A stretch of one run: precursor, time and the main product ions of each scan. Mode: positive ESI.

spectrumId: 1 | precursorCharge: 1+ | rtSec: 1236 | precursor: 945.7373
MZ         INTENSITY
469.9280   0.06
501.3505   0.09
673.4664   0.11
685.4659   0.22
701.4575   0.10
797.5898   0.13
815.6017   0.94
816.6048   0.17
927.7217   0.14
945.7387   1.00

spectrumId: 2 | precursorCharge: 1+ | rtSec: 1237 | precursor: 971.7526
MZ         INTENSITY
207.1021   0.05
279.1546   0.07
329.3157   0.06
687.4791   0.08
688.4878   0.07
711.4868   0.07
823.6066   0.11
837.5946   0.05
841.6177   0.47
971.7505   1.00

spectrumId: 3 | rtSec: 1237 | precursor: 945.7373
MZ         INTENSITY
685.4654   0.27
701.4637   0.08
797.5933   0.18
815.6015   1.00
816.6058   0.15
945.7369   0.93

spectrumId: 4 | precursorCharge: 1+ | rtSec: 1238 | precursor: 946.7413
MZ         INTENSITY
180.0369   0.05
502.3619   0.05
685.4662   0.16
686.4711   0.21
702.4615   0.07
798.5945   0.12
815.6040   0.14
816.6050   0.62
817.6150   0.05
946.7413   1.00

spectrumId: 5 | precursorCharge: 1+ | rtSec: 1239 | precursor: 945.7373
MZ         INTENSITY
501.3574   0.07
673.4691   0.07
685.4680   0.28
701.4573   0.08
797.5945   0.19
815.6022   1.00
816.6028   0.15
945.7382   0.83

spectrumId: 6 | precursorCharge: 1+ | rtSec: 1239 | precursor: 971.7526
MZ         INTENSITY
687.4832   0.08
711.4813   0.19
727.4742   0.17
745.4849   0.08
823.6058   0.17
841.6188   0.69
842.6152   0.08
883.6661   0.04
953.7385   0.04
971.7541   1.00

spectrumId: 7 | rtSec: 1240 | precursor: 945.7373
MZ         INTENSITY
501.3564   0.07
541.3497   0.04
673.4666   0.10
685.4642   0.19
701.4610   0.10
797.5881   0.23
815.6024   1.00
816.6032   0.18
927.7297   0.04
945.7371   0.84

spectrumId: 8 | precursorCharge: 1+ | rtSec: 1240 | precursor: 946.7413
MZ         INTENSITY
632.4975   0.05
685.4680   0.12
686.4717   0.18
701.4603   0.07
702.4666   0.09
798.5967   0.18
815.6019   0.13
816.6057   0.64
817.6106   0.10
946.7421   1.00

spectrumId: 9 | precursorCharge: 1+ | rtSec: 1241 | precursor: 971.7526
MZ         INTENSITY
699.4818   0.08
699.5063   0.04
711.4833   0.26
727.4785   0.10
745.4882   0.08
823.6076   0.22
841.6177   0.84
842.6193   0.14
883.6658   0.07
971.7542   1.00

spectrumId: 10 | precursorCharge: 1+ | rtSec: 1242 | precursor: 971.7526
MZ         INTENSITY
699.4807   0.07
711.4810   0.19
727.4744   0.09
745.4844   0.03
808.6236   0.04
823.6051   0.23
841.6168   0.76
842.6234   0.11
971.7536   1.00

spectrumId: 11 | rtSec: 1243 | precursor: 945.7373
MZ         INTENSITY
291.1948   0.07
501.3551   0.14
673.4705   0.09
685.4659   0.33
701.4567   0.08
797.5910   0.21
815.6027   1.00
816.6029   0.14
927.7324   0.07
945.7354   0.99

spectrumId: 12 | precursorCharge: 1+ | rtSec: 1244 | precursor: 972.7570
MZ         INTENSITY
700.4821   0.08
711.4828   0.08
712.4875   0.23
728.4824   0.07
824.6110   0.11
841.6182   0.14
842.6210   0.76
884.6638   0.05
954.7456   0.05
972.7571   1.00

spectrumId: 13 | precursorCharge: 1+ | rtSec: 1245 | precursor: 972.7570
MZ         INTENSITY
700.4887   0.04
712.4819   0.09
728.4807   0.08
746.4897   0.04
824.6078   0.11
841.6186   0.12
842.6189   0.56
884.6722   0.06
954.7455   0.06
972.7576   1.00

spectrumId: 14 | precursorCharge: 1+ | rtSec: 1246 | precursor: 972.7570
MZ         INTENSITY
541.3466   0.05
711.4814   0.07
712.4868   0.15
728.4813   0.16
746.4880   0.06
824.6089   0.18
841.6160   0.15
842.6196   0.66
884.6694   0.10
972.7572   1.00

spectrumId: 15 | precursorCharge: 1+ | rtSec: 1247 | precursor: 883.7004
MZ         INTENSITY
115.0753   0.01
229.1924   0.01
319.2222   0.01
545.3810   0.13
587.4661   0.01
627.4629   0.01
655.4886   0.01
709.6174   0.01
729.5226   0.01
883.7008   1.00

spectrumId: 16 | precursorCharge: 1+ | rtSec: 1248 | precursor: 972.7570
MZ         INTENSITY
492.3029   0.05
711.4792   0.06
712.4873   0.14
728.4832   0.12
824.6123   0.25
841.6187   0.11
842.6195   0.88
843.6260   0.07
884.6696   0.06
972.7567   1.00

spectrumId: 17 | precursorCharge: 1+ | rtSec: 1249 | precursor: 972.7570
MZ         INTENSITY
672.5010   0.07
711.4681   0.06
754.5318   0.07
824.6116   0.11
841.6126   0.12
842.6208   0.70
843.6251   0.12
844.6342   0.05
954.7475   0.06
972.7560   1.00

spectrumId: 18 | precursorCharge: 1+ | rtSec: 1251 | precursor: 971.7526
MZ         INTENSITY
711.4853   0.11
729.5291   0.18
730.5343   0.04
823.6066   0.14
824.6124   0.06
841.6172   0.43
842.6197   0.07
843.6347   0.06
883.6638   0.07
971.7513   1.00

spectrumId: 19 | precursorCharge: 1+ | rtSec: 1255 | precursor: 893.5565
MZ         INTENSITY
539.2433   1.00
540.2444   0.17
583.2297   0.04
614.2535   0.05
615.2590   0.45
616.2632   0.05
893.5565   0.69

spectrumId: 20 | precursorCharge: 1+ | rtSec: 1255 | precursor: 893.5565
MZ         INTENSITY
539.2424   1.00
540.2473   0.10
583.2335   0.05
614.2500   0.05
615.2586   0.49
616.2626   0.09
893.5554   0.83

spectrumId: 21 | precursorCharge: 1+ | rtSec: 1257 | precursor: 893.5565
MZ         INTENSITY
539.2427   1.00
540.2460   0.16
583.2325   0.05
615.2584   0.57
616.2598   0.07
893.5562   0.90

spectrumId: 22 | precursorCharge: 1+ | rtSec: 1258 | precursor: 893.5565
MZ         INTENSITY
539.2426   1.00
540.2482   0.11
614.2512   0.05
615.2576   0.46
616.2637   0.07
893.5567   0.76

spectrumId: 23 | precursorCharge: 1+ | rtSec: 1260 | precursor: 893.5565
MZ         INTENSITY
539.2435   1.00
540.2467   0.14
583.2336   0.04
614.2488   0.05
615.2574   0.42
616.2590   0.06
893.5563   0.82

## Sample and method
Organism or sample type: Austrobuxus carunculatus
Preparation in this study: Fruit extracted with ethyl acetate; Agilent 6540 Q-TOF LC-MS/MS, DDA, positive ionisation.
Method: Agilent 6540 Q-TOF, DDA, positive mode
Material: fruit
Extract: ethyl acetate
Dataset: Austrobuxus carunculatus submission
Tags: Plant, Austrobuxus, Natural Product, Picrodendraceae
